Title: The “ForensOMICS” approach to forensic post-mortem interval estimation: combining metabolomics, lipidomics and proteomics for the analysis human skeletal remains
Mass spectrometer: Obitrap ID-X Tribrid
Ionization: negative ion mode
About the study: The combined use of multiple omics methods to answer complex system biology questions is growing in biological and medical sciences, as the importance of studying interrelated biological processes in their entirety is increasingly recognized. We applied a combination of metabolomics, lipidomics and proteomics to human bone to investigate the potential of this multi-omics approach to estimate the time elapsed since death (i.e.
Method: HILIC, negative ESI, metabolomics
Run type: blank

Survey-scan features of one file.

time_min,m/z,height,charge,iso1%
8.34,292.987,8.1e3,-,-
8.34,127.015,2.5e4,-,-
8.35,112.988,2.6e4,-,-
8.35,174.002,1.1e4,-,-
8.35,398.902,7.7e3,-,-
8.35,144.992,2.1e4,-,-
8.35,288.953,1.2e4,-,-
8.35,466.890,8.9e3,-,-
8.35,173.409,8.8e3,-,-
8.36,122.025,3.5e4,-,-
8.36,512.895,9.8e3,-,-
8.36,119.017,1.2e4,-,-
8.36,255.010,7.7e3,-,-
8.36,146.046,7.3e3,-,-
8.37,186.997,9.1e3,-,-
8.37,420.094,7.6e3,-,-
8.37,476.121,1.3e4,-,-
8.37,196.025,8.6e3,-,-
8.37,364.928,7.4e3,-,-
8.37,300.075,1.2e4,-,-
8.37,324.112,9.4e3,-,-
8.37,186.077,8.7e3,-,-
8.37,169.087,8.3e3,-,-
8.38,119.035,3.0e4,-,-
8.38,154.947,1.5e4,-,-
8.38,221.031,9.8e3,-,-
8.38,425.123,6.3e4,-,-
8.38,354.086,2.5e4,-,-
8.38,286.912,2.2e4,-,-
8.38,352.107,1.9e4,-,-
8.38,388.074,1.1e4,-,-
8.38,311.080,8.7e3,-,-
8.38,364.889,8.0e3,-,-
8.38,402.916,7.2e3,-,-
8.39,313.931,4.8e4,-,-
8.39,286.951,3.2e4,-,-
8.39,369.097,2.9e4,-,-
8.39,279.997,1.5e4,-,-
8.39,337.096,1.5e4,-,-
8.39,112.981,1.1e4,-,-
